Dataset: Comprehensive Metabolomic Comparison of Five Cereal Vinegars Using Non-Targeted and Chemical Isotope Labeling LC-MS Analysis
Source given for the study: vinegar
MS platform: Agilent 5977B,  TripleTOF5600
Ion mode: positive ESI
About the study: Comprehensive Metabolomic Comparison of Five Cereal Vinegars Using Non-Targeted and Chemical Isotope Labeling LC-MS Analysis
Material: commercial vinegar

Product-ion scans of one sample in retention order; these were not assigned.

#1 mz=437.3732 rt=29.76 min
moz: 168.034, h: 6 | moz: 215.178, h: 21 | moz: 384.341, h: 9 | moz: 385.314, h: 56 | moz: 402.339, h: 38 | moz: 403.302, h: 29 | moz: 419.270, h: 10 | moz: 420.335, h: 74 | moz: 437.374, h: 100

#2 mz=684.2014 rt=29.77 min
moz: 147.067, h: 15 | moz: 207.031, h: 24 | moz: 221.075, h: 8 | moz: 221.089, h: 12 | moz: 266.996, h: 26 | moz: 281.050, h: 28 | moz: 324.989, h: 26 | moz: 341.016, h: 71 | moz: 355.071, h: 41 | moz: 401.002, h: 9 | moz: 429.088, h: 100 | moz: 684.211, h: 95

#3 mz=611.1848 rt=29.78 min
moz: 73.049, h: 8 | moz: 147.067, h: 13 | moz: 207.026, h: 10 | moz: 221.079, h: 12 | moz: 222.091, h: 22 | moz: 265.012, h: 9 | moz: 266.022, h: 9 | moz: 267.003, h: 34 | moz: 268.005, h: 17 | moz: 281.038, h: 9 | moz: 281.059, h: 27 | moz: 282.035, h: 9 | moz: 282.060, h: 11 | moz: 326.976, h: 7 | moz: 355.073, h: 91 | moz: 356.072, h: 100 | moz: 401.983, h: 61 | moz: 611.193, h: 54

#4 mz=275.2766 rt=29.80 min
moz: 55.938, h: 12 | moz: 57.074, h: 7 | moz: 202.039, h: 6 | moz: 257.260, h: 11 | moz: 275.278, h: 100

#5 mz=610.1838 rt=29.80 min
moz: 73.048, h: 7 | moz: 147.061, h: 15 | moz: 149.044, h: 5 | moz: 221.083, h: 41 | moz: 248.987, h: 7 | moz: 250.972, h: 16 | moz: 265.026, h: 11 | moz: 267.000, h: 60 | moz: 281.052, h: 50 | moz: 326.974, h: 10 | moz: 355.070, h: 100 | moz: 371.100, h: 12 | moz: 384.945, h: 5 | moz: 400.978, h: 40 | moz: 415.054, h: 4 | moz: 489.062, h: 8 | moz: 610.185, h: 41

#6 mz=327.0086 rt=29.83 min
moz: 77.039, h: 24 | moz: 80.974, h: 11 | moz: 98.985, h: 100 | moz: 151.055, h: 9 | moz: 152.056, h: 6 | moz: 152.067, h: 29 | moz: 153.066, h: 6 | moz: 168.060, h: 18 | moz: 174.990, h: 9 | moz: 215.023, h: 31 | moz: 215.035, h: 10 | moz: 226.078, h: 14 | moz: 233.034, h: 7

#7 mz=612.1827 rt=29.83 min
moz: 73.051, h: 27 | moz: 147.067, h: 13 | moz: 221.085, h: 42 | moz: 222.093, h: 5 | moz: 281.056, h: 24 | moz: 282.052, h: 24 | moz: 283.052, h: 36 | moz: 355.058, h: 60 | moz: 355.078, h: 50 | moz: 356.059, h: 87 | moz: 357.064, h: 100 | moz: 401.990, h: 28 | moz: 402.991, h: 21 | moz: 415.029, h: 22

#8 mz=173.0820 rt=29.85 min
moz: 55.937, h: 15 | moz: 56.945, h: 9 | moz: 62.984, h: 10 | moz: 71.061, h: 17 | moz: 72.942, h: 4 | moz: 76.020, h: 22 | moz: 84.957, h: 4 | moz: 88.015, h: 8 | moz: 90.904, h: 100 | moz: 90.973, h: 6 | moz: 90.983, h: 11 | moz: 103.032, h: 15 | moz: 105.939, h: 9 | moz: 131.928, h: 55 | moz: 173.080, h: 35

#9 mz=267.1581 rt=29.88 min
moz: 55.062, h: 4 | moz: 56.964, h: 6 | moz: 98.981, h: 14 | moz: 98.987, h: 19 | moz: 105.036, h: 17 | moz: 124.983, h: 3 | moz: 149.053, h: 34 | moz: 156.891, h: 100 | moz: 184.829, h: 11 | moz: 184.877, h: 8 | moz: 184.885, h: 42 | moz: 185.042, h: 4 | moz: 235.846, h: 13 | moz: 250.968, h: 7

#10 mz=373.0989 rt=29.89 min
moz: 73.050, h: 21 | moz: 75.049, h: 5 | moz: 149.044, h: 10 | moz: 180.962, h: 8 | moz: 207.035, h: 5 | moz: 224.936, h: 9 | moz: 250.975, h: 15 | moz: 252.962, h: 62 | moz: 266.987, h: 16 | moz: 267.003, h: 24 | moz: 267.996, h: 9 | moz: 268.997, h: 100 | moz: 281.047, h: 13 | moz: 283.048, h: 9 | moz: 283.059, h: 10 | moz: 355.074, h: 9 | moz: 357.049, h: 29 | moz: 357.066, h: 50

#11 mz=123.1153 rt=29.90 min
moz: 50.020, h: 7 | moz: 55.937, h: 59 | moz: 71.926, h: 16 | moz: 77.039, h: 13 | moz: 79.053, h: 4 | moz: 81.937, h: 100

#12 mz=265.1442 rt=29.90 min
moz: 93.030, h: 20 | moz: 98.976, h: 28 | moz: 110.974, h: 47 | moz: 121.024, h: 6 | moz: 144.983, h: 19 | moz: 149.021, h: 100 | moz: 154.900, h: 23 | moz: 182.992, h: 11 | moz: 196.968, h: 15
